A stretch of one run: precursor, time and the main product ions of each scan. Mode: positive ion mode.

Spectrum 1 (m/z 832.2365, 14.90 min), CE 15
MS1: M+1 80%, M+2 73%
355.0702: 100%
281.0515: 96%
221.0853: 47%
356.0688: 41%
266.9974: 36%
341.0162: 23%
832.2310: 19%
282.0500: 16%
207.0337: 16%
357.0680: 12%
429.0862: 11%
326.9675: 11%
400.9876: 10%
342.0201: 9%
357.0765: 9%
415.0344: 8%
147.0663: 7%
700.6642: 7%
222.0896: 6%
267.9947: 6%
431.0822: 5%
208.0326: 5%
327.9633: 5%
265.0188: 5%
149.0451: 5%
503.1063: 5%
268.9967: 4%
614.2336: 4%
383.9886: 4%
380.3042: 4%
493.7396: 4%
489.0556: 4%
440.2498: 4%
283.0475: 4%
299.0619: 3%
343.0127: 3%

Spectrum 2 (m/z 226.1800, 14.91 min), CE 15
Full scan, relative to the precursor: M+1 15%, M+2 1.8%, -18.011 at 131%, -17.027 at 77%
137.0852: 100%
184.0725: 91%
193.0011: 75%
152.1055: 74%
207.1526: 72%
192.1048: 66%
144.1407: 64%
180.9817: 64%
108.0775: 58%
150.1272: 57%
150.0924: 55%
178.0856: 51%
190.9959: 51%
211.1603: 51%
138.0914: 49%
154.9832: 47%
209.1580: 47%
138.9510: 43%
226.1796: 43%
208.1714: 42%
182.9805: 40%
171.0454: 39%
136.0413: 38%
135.0810: 36%
136.0768: 36%
144.9588: 36%
172.0695: 36%
208.0386: 36%
179.1540: 35%
137.1301: 34%
122.0919: 34%
106.9589: 33%
123.0565: 32%
210.1310: 30%
110.0691: 28%
118.9737: 28%

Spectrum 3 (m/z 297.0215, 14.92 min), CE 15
281.0495: 100%
198.9196: 96%
267.0003: 43%
149.8895: 42%
140.0701: 36%
204.0658: 35%
127.0385: 34%
143.0844: 29%
201.1174: 26%
240.2348: 26%
248.9833: 26%
265.0208: 26%
252.0082: 25%
121.0753: 24%
133.0749: 24%
134.1055: 24%
182.2180: 24%
266.0240: 24%
267.0158: 23%
139.9894: 22%
135.0909: 22%
178.9366: 22%
178.9668: 21%
195.1183: 20%
151.0854: 19%
279.2450: 19%
135.0395: 19%
165.1266: 18%
182.9209: 18%
283.0008: 18%
283.1186: 18%
266.9926: 18%
231.0685: 17%
234.2186: 17%
236.1542: 17%
211.0263: 15%

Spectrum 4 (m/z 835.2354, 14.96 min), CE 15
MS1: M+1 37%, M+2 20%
281.0513: 100%
355.0674: 84%
357.0673: 73%
356.0687: 70%
221.0841: 54%
282.0526: 53%
835.2299: 53%
283.0502: 50%
342.0201: 37%
266.9945: 37%
341.0126: 35%
357.0580: 35%
267.9983: 28%
282.0466: 27%
284.0461: 26%
617.0090: 26%
802.3989: 26%
149.0466: 25%
147.0669: 24%
400.9872: 23%
223.0835: 22%
222.0849: 22%
326.9702: 22%
343.0107: 22%
358.0602: 22%
285.9629: 19%
444.2163: 17%
358.0664: 17%
415.0314: 16%
417.0310: 16%
431.0770: 16%
223.0899: 16%
802.6666: 15%
430.0904: 13%
222.0928: 12%
401.9806: 12%

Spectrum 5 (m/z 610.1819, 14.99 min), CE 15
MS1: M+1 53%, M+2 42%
355.0692: 100%
267.0005: 58%
281.0493: 50%
221.0830: 46%
147.0650: 35%
268.0025: 15%
400.9727: 12%
283.0488: 11%
610.1856: 11%
265.0175: 11%
222.0822: 10%
356.0721: 10%
357.0671: 10%
267.0088: 10%
191.0009: 10%
207.0340: 8%
149.0438: 8%
400.9803: 8%
537.5928: 7%
223.0786: 7%
268.9997: 6%
267.2801: 6%
402.9785: 6%
248.9954: 6%
328.9683: 6%
485.1111: 6%
282.0564: 6%
341.0130: 5%
326.9667: 5%
401.9834: 5%
267.0222: 5%
355.3344: 5%
533.3082: 5%
574.6953: 4%
356.0649: 4%
400.9884: 4%

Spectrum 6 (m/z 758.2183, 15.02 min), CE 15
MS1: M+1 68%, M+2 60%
281.0505: 100%
341.0171: 48%
221.0855: 34%
282.0506: 31%
147.0659: 27%
207.0327: 23%
415.0349: 23%
326.9641: 17%
429.0872: 17%
355.0692: 16%
342.0171: 16%
503.1058: 15%
266.9975: 14%
283.0487: 12%
343.0182: 11%
758.2264: 9%
324.9844: 8%
758.2106: 7%
416.0365: 7%
149.0450: 7%
430.0921: 7%
148.0665: 6%
208.0300: 6%
356.0698: 6%
327.9622: 5%
505.1058: 4%
222.0833: 4%
504.1032: 4%
417.0311: 4%
431.0858: 4%
359.0321: 4%
225.0419: 3%
208.0370: 3%

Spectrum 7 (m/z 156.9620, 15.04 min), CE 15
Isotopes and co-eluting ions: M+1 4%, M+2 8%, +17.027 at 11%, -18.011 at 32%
153.0692: 100%
144.0791: 54%
156.9639: 30%

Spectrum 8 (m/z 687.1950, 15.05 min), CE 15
343.0154: 100%
342.0179: 95%
341.0174: 62%
431.0796: 59%
147.0685: 51%
209.0287: 47%
429.0898: 40%
430.0847: 39%
341.0261: 37%
357.0648: 37%
223.0790: 37%
358.0670: 34%
268.9973: 32%
355.0684: 30%
357.0746: 30%
221.0845: 29%
432.0854: 28%
344.0090: 27%
356.0678: 26%
207.0360: 23%
283.0514: 23%
325.9829: 22%
345.0230: 22%
222.0870: 22%
281.0557: 18%
401.9910: 18%
356.0763: 18%
344.0195: 18%
267.9995: 17%
282.0511: 16%
208.0307: 16%
266.9981: 16%
403.9842: 15%
207.0305: 15%
687.1965: 15%
400.9815: 15%

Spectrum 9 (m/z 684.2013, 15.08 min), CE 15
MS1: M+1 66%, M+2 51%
341.0170: 100%
429.0865: 53%
221.0843: 41%
266.9984: 40%
342.0183: 34%
207.0320: 33%
355.0729: 29%
281.0514: 26%
343.0152: 26%
147.0657: 19%
684.2004: 15%
431.0860: 14%
400.9844: 14%
324.9855: 10%
357.0666: 9%
356.0688: 8%
430.0932: 8%
149.0443: 7%
208.0339: 7%
282.0506: 7%
355.0640: 7%
325.9856: 6%
430.0818: 6%
222.0838: 6%
359.0227: 6%
223.0811: 6%
401.9792: 5%
356.0759: 5%
267.9989: 4%
265.0158: 4%
219.9928: 4%
285.0100: 3%
283.0478: 3%

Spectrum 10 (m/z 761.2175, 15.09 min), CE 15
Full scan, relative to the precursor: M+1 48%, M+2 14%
281.0498: 100%
283.0487: 75%
221.0842: 37%
282.0462: 35%
147.0657: 32%
342.0162: 31%
761.2237: 27%
341.0165: 25%
266.9979: 25%
343.0136: 25%
282.0548: 24%
505.1063: 23%
207.0337: 19%
284.0483: 18%
416.0351: 15%
357.0671: 15%
506.1050: 14%
326.9662: 13%
222.0855: 13%
431.0838: 12%
223.0831: 12%
344.0193: 12%
149.0631: 11%
417.0400: 11%
429.0915: 10%
325.9850: 10%
328.9627: 10%
430.0935: 9%
418.0351: 9%
358.0637: 8%
208.0322: 8%
148.0668: 8%
343.0258: 8%
209.0282: 8%
148.0623: 8%
417.0290: 8%

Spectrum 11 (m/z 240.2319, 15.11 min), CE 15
138.9505: 100%
191.0014: 83%
145.1010: 67%
107.0853: 64%
193.0206: 58%
126.0919: 44%
212.1453: 44%
221.1595: 44%
184.2090: 42%
140.9687: 38%
155.0573: 38%
162.9842: 38%
192.9784: 38%
205.0347: 38%
215.9412: 36%
109.0754: 36%
129.0674: 35%
137.0081: 35%
205.1268: 35%
210.9901: 35%
178.0967: 34%
185.1326: 34%
150.0215: 33%
123.9555: 31%
155.0851: 31%
182.9091: 30%
156.9659: 27%
162.9360: 27%
191.0067: 26%
198.9162: 25%

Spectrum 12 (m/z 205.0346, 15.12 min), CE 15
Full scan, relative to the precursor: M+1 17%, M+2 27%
192.1383: 100%
193.1439: 44%
176.1094: 34%
178.1244: 32%
162.0935: 30%
193.1509: 29%
163.0967: 19%
107.0736: 12%
165.1097: 11%
125.0984: 11%
122.1000: 9%
146.0265: 9%
129.0695: 8%
191.0909: 8%
122.9580: 8%
106.9429: 8%
161.0396: 7%
117.9609: 7%
162.9869: 7%
165.1154: 7%
174.9790: 7%
190.0882: 7%
148.1150: 7%
107.0626: 6%
179.1154: 6%
137.0827: 6%
134.0596: 6%
133.0872: 5%
178.1176: 5%
120.0436: 5%
142.1199: 5%
163.0553: 5%
193.1738: 5%
132.9764: 5%
134.0964: 5%
121.0919: 5%

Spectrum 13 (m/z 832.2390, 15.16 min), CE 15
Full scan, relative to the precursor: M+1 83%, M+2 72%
355.0695: 100%
281.0515: 64%
221.0849: 46%
266.9987: 34%
356.0705: 33%
341.0173: 23%
147.0666: 21%
282.0518: 21%
357.0677: 20%
207.0325: 18%
832.2404: 12%
326.9644: 11%
429.0898: 11%
283.0479: 10%
222.0856: 9%
342.0167: 9%
268.0006: 8%
400.9854: 8%
149.0448: 7%
415.0384: 7%
430.0897: 6%
503.1061: 5%
416.0382: 5%
225.0434: 5%
343.0183: 4%
327.9633: 4%
326.9706: 4%
208.0334: 3%

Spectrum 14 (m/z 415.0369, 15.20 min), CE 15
326.9662: 100%
327.9689: 31%
328.9638: 17%
384.9579: 16%
200.0801: 13%
398.2106: 12%
400.9831: 12%
327.9609: 11%
329.9616: 10%
324.9909: 9%
344.9766: 8%
384.9482: 8%
370.9328: 8%
342.1176: 6%
204.1035: 6%
164.0686: 6%
199.1108: 6%
415.0346: 6%
329.9702: 6%
222.7565: 6%
107.0513: 5%
346.9450: 5%
213.1267: 4%
125.1123: 4%
152.1076: 4%
354.9398: 4%
173.1212: 4%
261.9620: 4%
288.1051: 3%
297.0919: 3%
400.0008: 3%

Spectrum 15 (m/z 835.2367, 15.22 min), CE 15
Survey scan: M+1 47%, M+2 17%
357.0685: 100%
355.0698: 82%
281.0507: 81%
356.0701: 61%
221.0840: 60%
283.0477: 45%
147.0667: 39%
266.9991: 36%
222.0859: 31%
282.0511: 30%
835.2368: 25%
268.9989: 24%
341.0160: 24%
207.0319: 24%
343.0163: 22%
395.8785: 22%
342.0199: 19%
283.0559: 17%
223.0821: 16%
417.0332: 14%
416.0349: 14%
358.0741: 13%
429.0916: 11%
415.0347: 11%
328.9643: 10%
358.0627: 10%
284.0503: 10%
149.0650: 9%
267.9974: 9%
402.9812: 9%
431.0928: 8%
327.9668: 8%
148.0683: 8%
326.9728: 7%
209.0302: 7%
401.9910: 6%

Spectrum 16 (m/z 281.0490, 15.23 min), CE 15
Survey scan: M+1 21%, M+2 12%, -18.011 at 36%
198.9161: 100%
248.9863: 88%
222.9364: 71%
250.9702: 58%
265.0137: 53%
191.0040: 25%
165.9532: 24%
250.9832: 24%
267.9978: 23%
268.9820: 23%
237.1960: 22%
194.9569: 20%
250.9609: 20%
267.7935: 20%
238.0608: 19%
165.0689: 18%
266.0163: 18%
151.0730: 18%
183.7885: 18%
196.9823: 16%
251.9606: 16%
216.9295: 16%
220.1692: 16%
156.0793: 15%
233.9580: 15%
199.9194: 15%
157.9854: 15%
209.2141: 15%
126.0527: 14%
122.0606: 14%
128.0654: 14%
110.9983: 14%
178.9606: 13%
110.0616: 13%
130.0739: 13%
179.1542: 13%

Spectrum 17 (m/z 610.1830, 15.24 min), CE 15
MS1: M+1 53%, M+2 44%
355.0695: 100%
266.9985: 74%
281.0518: 51%
221.0844: 48%
356.0693: 28%
147.0660: 23%
400.9854: 22%
222.0877: 18%
267.9995: 14%
282.0556: 14%
148.0644: 10%
356.0769: 10%
357.0685: 9%
149.0449: 9%
223.0834: 9%
326.9670: 9%
357.0590: 8%
268.9918: 8%
610.1785: 7%
579.8686: 7%
149.0671: 6%
265.0237: 6%
401.9890: 6%
548.2391: 6%
415.0349: 5%
402.9746: 5%
385.9573: 5%
403.9897: 5%
358.0650: 5%
560.6770: 4%
328.9642: 4%
401.9785: 4%
248.9893: 4%
317.1255: 4%
267.0202: 4%
549.5343: 4%

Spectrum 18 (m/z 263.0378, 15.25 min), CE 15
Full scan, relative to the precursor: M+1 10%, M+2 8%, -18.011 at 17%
178.9649: 100%
172.1190: 76%
164.0081: 64%
160.1131: 60%
216.0670: 60%
190.0973: 58%
208.0787: 56%
248.9962: 56%
129.0690: 55%
129.0516: 54%
131.0596: 51%
165.1240: 45%
166.1591: 44%
109.0752: 42%
217.1604: 38%
190.0694: 35%
222.1192: 33%
224.9178: 33%
240.9476: 33%
194.1309: 32%
125.0716: 31%
176.0344: 31%
190.0345: 31%
150.0926: 31%
175.0982: 29%
190.1638: 29%
206.1921: 29%
122.0719: 27%
179.0040: 27%
250.2345: 27%

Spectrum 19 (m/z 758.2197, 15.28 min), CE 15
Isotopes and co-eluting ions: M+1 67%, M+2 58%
281.0509: 100%
341.0172: 44%
282.0524: 29%
147.0658: 24%
221.0847: 21%
415.0378: 20%
207.0332: 17%
342.0191: 17%
355.0692: 15%
326.9650: 15%
266.9984: 14%
283.0491: 14%
503.1065: 12%
429.0886: 12%
758.2199: 11%
149.0445: 8%
356.0718: 8%
504.1099: 8%
430.0883: 6%
222.0869: 6%
417.0365: 5%
343.0137: 5%
324.9855: 5%
416.0346: 5%
265.0201: 5%
357.0651: 4%
223.0812: 4%
431.0860: 3%
327.9659: 3%

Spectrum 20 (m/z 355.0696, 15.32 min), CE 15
250.9688: 100%
266.9976: 100%
324.9891: 76%
326.9640: 50%
355.0710: 32%
341.0150: 31%
324.9839: 30%
251.9742: 25%
326.9825: 24%
229.1573: 22%
267.9918: 21%
253.0781: 20%
287.0146: 20%
251.9672: 19%
296.9092: 19%
142.0878: 18%
268.9781: 18%
326.9559: 17%
285.0026: 17%
309.9616: 16%
294.9366: 16%
339.1987: 16%
208.0855: 15%
211.9964: 15%
197.1246: 14%
240.9442: 14%
178.9641: 14%
238.1179: 13%
173.1259: 13%
296.9210: 13%
307.7213: 12%
143.0869: 12%
229.1506: 12%
113.0726: 11%
276.8373: 11%
325.9879: 11%

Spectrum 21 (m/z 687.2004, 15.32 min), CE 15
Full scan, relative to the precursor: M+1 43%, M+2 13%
343.0134: 100%
342.0168: 78%
431.0825: 71%
341.0208: 48%
344.0106: 45%
341.0149: 35%
429.0879: 33%
207.0317: 27%
358.0706: 22%
403.9789: 21%
268.9952: 20%
221.0855: 20%
283.0455: 20%
147.0644: 19%
356.0731: 19%
357.0639: 18%
222.0887: 17%
281.0502: 16%
208.0336: 15%
402.9831: 15%
355.0723: 14%
149.0441: 14%
266.9997: 14%
326.9850: 14%
221.0901: 13%
224.0842: 13%
299.0693: 12%
356.0638: 11%
223.0835: 11%
402.9727: 11%
325.9753: 10%
267.9949: 10%
269.0009: 10%
432.0840: 10%
485.0518: 10%
360.0354: 9%

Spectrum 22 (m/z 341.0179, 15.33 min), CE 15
326.9652: 100%
327.9671: 24%
324.9863: 22%
240.2316: 21%
296.9192: 20%
327.9608: 10%
283.9410: 9%
324.9799: 8%
240.7372: 6%
300.1277: 6%
196.0000: 5%
153.8617: 5%
238.9299: 5%
120.9837: 4%
189.0946: 4%
281.0522: 4%
239.1428: 4%
284.9353: 4%
299.0614: 4%
119.0892: 4%
109.1042: 3%
241.2329: 3%
246.9693: 3%
256.9417: 3%
250.9726: 3%
161.0908: 3%
229.1509: 3%
300.2798: 3%
315.8796: 3%
325.9883: 3%

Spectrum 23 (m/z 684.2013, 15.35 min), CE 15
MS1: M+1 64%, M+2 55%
341.0169: 100%
429.0870: 40%
207.0322: 32%
355.0702: 29%
221.0832: 29%
267.0007: 26%
281.0506: 24%
342.0196: 22%
147.0667: 22%
343.0144: 18%
430.0873: 13%
282.0516: 11%
400.9814: 10%
356.0695: 10%
431.0866: 10%
324.9863: 9%
684.1978: 9%
208.0340: 7%
429.1001: 6%
357.0652: 6%
401.9853: 6%
267.9951: 5%
149.0460: 5%
221.0904: 5%
222.0859: 5%
209.0283: 5%
283.0497: 4%
400.9885: 4%
148.0660: 4%
344.0146: 4%
268.0023: 4%
285.0109: 4%
299.0619: 3%
265.0204: 3%

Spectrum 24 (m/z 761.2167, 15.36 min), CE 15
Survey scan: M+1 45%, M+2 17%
283.0480: 100%
281.0512: 71%
282.0533: 50%
341.0180: 39%
147.0657: 38%
221.0853: 30%
343.0120: 28%
207.0323: 25%
357.0668: 21%
417.0356: 20%
328.9617: 18%
342.0209: 17%
327.9708: 16%
343.0197: 15%
284.0492: 14%
344.0162: 13%
415.0341: 13%
341.0116: 12%
761.2244: 11%
317.9362: 11%
266.9994: 11%
326.9718: 11%
431.0958: 11%
148.0685: 10%
223.0811: 10%
149.0653: 9%
416.0356: 9%
506.1038: 9%
355.0712: 9%
431.0822: 9%
761.2089: 9%
267.9993: 9%
208.0326: 8%
432.0855: 8%
326.9632: 8%
285.0442: 7%

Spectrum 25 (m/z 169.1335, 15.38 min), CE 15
127.0533: 100%
157.0910: 79%
108.0668: 59%
153.0788: 57%
137.0828: 55%
140.9678: 50%
111.0934: 50%
100.1135: 43%
142.0609: 34%
124.0863: 25%

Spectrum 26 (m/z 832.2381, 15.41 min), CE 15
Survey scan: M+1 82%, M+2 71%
355.0697: 100%
281.0510: 71%
221.0840: 41%
356.0698: 31%
266.9986: 27%
341.0171: 26%
207.0319: 20%
282.0519: 19%
832.2375: 17%
147.0659: 16%
357.0657: 13%
326.9652: 11%
415.0358: 11%
222.0850: 9%
503.1056: 9%
267.9991: 9%
400.9840: 9%
283.0502: 9%
429.0862: 9%
342.0175: 6%
357.0755: 5%
223.0815: 5%
429.0928: 4%
149.0452: 4%
327.9698: 4%
504.1071: 4%
430.0916: 3%

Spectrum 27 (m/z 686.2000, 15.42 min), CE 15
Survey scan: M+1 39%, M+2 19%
342.0165: 100%
343.0177: 99%
341.0167: 97%
207.0329: 84%
431.0870: 73%
266.9979: 71%
221.0837: 67%
429.0862: 56%
222.0863: 51%
357.0681: 48%
355.0687: 44%
686.2034: 43%
147.0653: 42%
183.9920: 35%
208.0319: 34%
281.0523: 31%
149.0462: 31%
209.0293: 30%
267.9978: 29%
430.0920: 26%
268.9988: 25%
341.0243: 25%
344.0188: 22%
356.0696: 21%
400.9872: 20%
431.0771: 19%
430.0804: 19%
223.0807: 18%
401.9861: 18%
298.6727: 17%
282.0486: 17%
433.0861: 17%
342.0273: 16%
402.9785: 16%
356.0774: 14%
358.0689: 14%

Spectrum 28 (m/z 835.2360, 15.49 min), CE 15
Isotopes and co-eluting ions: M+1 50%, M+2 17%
357.0671: 100%
355.0692: 83%
356.0697: 76%
281.0499: 64%
221.0848: 57%
282.0544: 39%
835.2346: 32%
283.0474: 31%
341.0162: 30%
147.0657: 25%
358.0679: 23%
207.0333: 22%
343.0147: 21%
326.9665: 18%
222.0847: 17%
347.8837: 16%
268.9981: 13%
223.0840: 12%
266.9989: 11%
417.0340: 11%
400.9821: 9%
267.0044: 9%
431.0848: 8%
148.0654: 8%
607.0411: 8%
342.0226: 8%
430.0862: 8%
267.9957: 7%
208.0307: 7%
400.9936: 7%
284.0454: 7%
342.0144: 7%
149.0654: 7%
223.0771: 6%
283.0578: 6%
402.9817: 6%

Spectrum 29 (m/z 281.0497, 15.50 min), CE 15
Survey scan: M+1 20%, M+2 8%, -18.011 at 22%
248.9879: 100%
136.1178: 84%
266.9971: 54%
250.9649: 39%
265.0198: 38%
191.0011: 34%
250.9733: 22%
203.0033: 21%
134.9910: 20%
249.9855: 20%
198.9196: 20%
221.1592: 17%
178.9655: 17%
250.9865: 16%
192.9820: 16%
179.2133: 15%
281.0465: 13%
176.9836: 13%
208.1329: 13%
146.0660: 10%
186.0318: 10%
180.0032: 10%
202.0509: 10%
238.9266: 9%
148.0658: 9%
252.9464: 9%
183.0878: 9%
206.9960: 8%
240.9460: 8%
133.0797: 8%
264.0919: 8%
267.9992: 8%
226.0052: 8%
268.9803: 8%
204.8977: 8%
238.9366: 7%

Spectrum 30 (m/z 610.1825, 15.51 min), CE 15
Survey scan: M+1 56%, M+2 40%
355.0687: 100%
266.9986: 89%
281.0513: 59%
221.0842: 53%
282.0504: 22%
356.0697: 21%
147.0657: 18%
357.0748: 13%
415.0359: 10%
357.0672: 10%
265.0198: 9%
267.9931: 9%
268.9963: 9%
400.9894: 9%
400.9772: 9%
610.1752: 8%
250.9643: 8%
208.0340: 7%
401.9899: 7%
285.0084: 6%
326.9612: 5%
266.0209: 5%
357.0591: 5%
222.0838: 5%
401.9784: 5%
133.0146: 5%
283.2609: 5%
268.0056: 4%
117.0915: 4%
358.0708: 4%
150.0497: 4%
573.4409: 4%
148.0681: 4%
341.0102: 3%
283.0421: 3%
532.6982: 3%

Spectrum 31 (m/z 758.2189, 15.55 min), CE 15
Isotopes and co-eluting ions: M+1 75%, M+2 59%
281.0508: 100%
341.0177: 54%
282.0522: 30%
221.0833: 29%
147.0664: 22%
326.9659: 20%
355.0695: 17%
342.0184: 16%
415.0365: 15%
207.0304: 14%
283.0484: 14%
429.0887: 13%
266.9986: 11%
503.1048: 9%
758.2148: 9%
207.0353: 9%
356.0686: 8%
504.1086: 7%
327.9639: 6%
265.0210: 6%
424.5161: 5%
416.0381: 5%
324.9874: 5%
450.1103: 5%
148.0667: 5%
343.0166: 4%
469.0421: 4%
430.0885: 4%
328.9645: 4%
222.0851: 4%
208.0320: 4%
255.9735: 4%
431.0855: 4%
149.0468: 3%
416.0296: 3%
149.0429: 3%

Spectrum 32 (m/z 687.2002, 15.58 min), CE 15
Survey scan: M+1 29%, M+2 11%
343.0151: 100%
431.0866: 68%
207.0338: 54%
344.0137: 53%
430.0858: 42%
281.0519: 36%
221.0834: 34%
357.0670: 34%
429.0870: 33%
341.0222: 33%
266.9984: 31%
341.0126: 29%
147.0642: 26%
222.0873: 25%
342.0129: 23%
687.2081: 21%
356.0698: 20%
223.0798: 20%
433.0792: 17%
402.9893: 17%
355.0662: 16%
402.9790: 16%
282.0554: 15%
447.8226: 14%
267.9964: 13%
342.0224: 13%
147.0687: 12%
432.0898: 12%
359.0281: 12%
326.9865: 12%
221.0908: 12%
325.9889: 11%
401.9777: 10%
268.0015: 10%
268.9982: 10%
355.0781: 9%

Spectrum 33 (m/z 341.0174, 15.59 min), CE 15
326.9651: 100%
324.9861: 15%
296.9212: 12%
240.2318: 10%
325.9879: 9%
327.9688: 9%
327.9581: 8%
241.2364: 7%
296.9152: 6%
327.9827: 6%
326.9879: 4%
265.0163: 4%
211.9135: 3%
249.9940: 3%

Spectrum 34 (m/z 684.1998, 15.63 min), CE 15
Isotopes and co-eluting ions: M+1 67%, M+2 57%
341.0153: 100%
429.0860: 53%
207.0324: 48%
221.0845: 43%
342.0174: 40%
355.0692: 40%
266.9984: 37%
147.0655: 27%
281.0525: 22%
343.0143: 20%
430.0881: 20%
324.9856: 20%
684.2020: 15%
400.9825: 15%
281.0449: 14%
431.0884: 13%
282.0488: 9%
149.0444: 9%
356.0676: 8%
267.9997: 7%
357.0710: 7%
222.0855: 7%
223.0822: 6%
208.0344: 6%
359.0244: 5%
223.0629: 5%
401.9865: 5%
283.0461: 5%
268.9974: 4%
250.9717: 4%
225.0396: 4%
505.6791: 4%
118.0649: 4%
402.9756: 4%
324.9941: 4%
357.0622: 4%

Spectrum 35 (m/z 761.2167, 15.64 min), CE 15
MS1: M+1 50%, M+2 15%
281.0498: 100%
282.0515: 59%
343.0132: 46%
341.0203: 39%
221.0828: 37%
283.0450: 37%
342.0165: 35%
283.0527: 29%
284.0485: 21%
761.2135: 20%
505.1018: 18%
355.0676: 17%
327.9629: 17%
223.0833: 17%
149.0452: 16%
266.9980: 16%
147.0658: 15%
761.2271: 15%
356.0635: 14%
209.0298: 14%
417.0286: 13%
207.0299: 12%
326.9682: 12%
357.0635: 11%
328.9660: 11%
341.0107: 10%
268.9968: 10%
429.0906: 10%
224.0805: 10%
431.0880: 9%
430.0928: 9%
351.3676: 9%
504.1107: 8%
432.0848: 8%
222.0837: 8%
343.0261: 7%

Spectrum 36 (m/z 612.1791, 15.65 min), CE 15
355.0667: 100%
266.9984: 75%
357.0674: 72%
267.9984: 59%
124.9189: 45%
223.0849: 43%
281.0497: 42%
221.0839: 39%
401.9839: 34%
356.0673: 33%
268.9988: 30%
358.0691: 26%
147.0684: 26%
328.9629: 20%
282.0492: 19%
148.0677: 19%
326.9595: 18%
268.9899: 16%
612.1862: 15%
222.0843: 14%
608.2807: 14%
223.0758: 14%
475.6931: 14%
283.0453: 13%
250.9660: 11%
491.0513: 11%
402.9856: 11%
299.0558: 11%
431.0916: 10%
403.0776: 9%
583.0943: 9%
207.0334: 9%
269.0115: 8%
284.0552: 8%
356.8648: 8%
269.9936: 8%

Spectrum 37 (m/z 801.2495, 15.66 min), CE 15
493.2737: 100%
253.3147: 91%
790.6912: 61%
700.5712: 36%
576.0782: 23%
464.8858: 21%
478.8727: 19%
223.0807: 18%
355.0651: 17%
201.9320: 17%
513.3373: 17%
763.1496: 17%
313.2704: 16%
547.4718: 16%
785.6797: 16%
503.9458: 15%
711.8286: 15%
480.8630: 13%
559.4665: 13%
677.1455: 13%
718.9988: 13%
795.3990: 13%
465.4557: 12%
642.6329: 12%
413.2693: 12%
626.6273: 12%
695.4037: 12%
773.6474: 12%
268.9922: 11%
292.2032: 11%
523.4663: 11%
546.4855: 11%
691.0104: 11%
199.1658: 11%
585.5435: 11%
255.2341: 10%

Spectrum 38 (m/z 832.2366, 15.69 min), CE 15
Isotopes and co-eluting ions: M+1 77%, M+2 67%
355.0691: 100%
281.0500: 66%
221.0842: 50%
341.0159: 36%
356.0687: 34%
266.9980: 27%
832.2405: 24%
147.0659: 19%
357.0683: 19%
282.0498: 18%
415.0349: 14%
207.0316: 13%
400.9825: 10%
326.9623: 8%
149.0454: 8%
268.0002: 8%
283.0450: 8%
429.0898: 8%
401.9852: 6%
342.0175: 6%
216.8742: 6%
503.1029: 5%
510.1926: 5%
327.9628: 4%
222.0868: 4%
136.0228: 4%
324.9837: 3%
535.7002: 3%
416.0374: 3%
223.0838: 3%
417.0364: 3%
283.0521: 3%

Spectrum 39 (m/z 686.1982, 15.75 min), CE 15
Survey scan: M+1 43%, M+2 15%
341.0170: 100%
342.0173: 73%
221.0831: 62%
343.0133: 61%
431.0822: 58%
430.0871: 50%
267.0016: 45%
147.0657: 45%
207.0320: 44%
355.0705: 36%
357.0672: 34%
208.0335: 29%
429.0878: 28%
268.9954: 26%
222.0853: 26%
343.0209: 23%
267.9980: 23%
282.0523: 21%
223.0806: 19%
326.9828: 19%
402.9828: 17%
432.4501: 16%
356.0685: 16%
686.1980: 16%
281.0523: 15%
202.1962: 14%
574.4797: 13%
432.0835: 12%
325.9848: 12%
667.1086: 11%
344.0096: 11%
521.5397: 10%
115.9033: 9%
236.8632: 9%
345.0179: 9%
324.9843: 9%

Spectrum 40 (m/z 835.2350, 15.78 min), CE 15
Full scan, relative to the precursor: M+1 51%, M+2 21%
355.0684: 100%
281.0492: 76%
357.0680: 75%
356.0697: 73%
282.0529: 61%
221.0847: 47%
563.5050: 44%
283.0448: 34%
283.0530: 34%
222.0840: 32%
266.9986: 30%
341.0157: 28%
208.0337: 22%
147.0665: 21%
577.5179: 21%
431.0896: 21%
358.0719: 20%
223.0826: 20%
267.9975: 17%
835.2300: 17%
402.9883: 17%
359.0639: 17%
565.5172: 16%
549.4867: 14%
400.9812: 14%
535.4686: 14%
207.0332: 13%
328.9672: 13%
415.0354: 13%
563.4940: 13%
564.5117: 12%
342.0188: 12%
358.0638: 11%
551.5052: 11%
575.5020: 11%
343.0121: 10%

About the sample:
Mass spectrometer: Waters SYNAPT G2-S
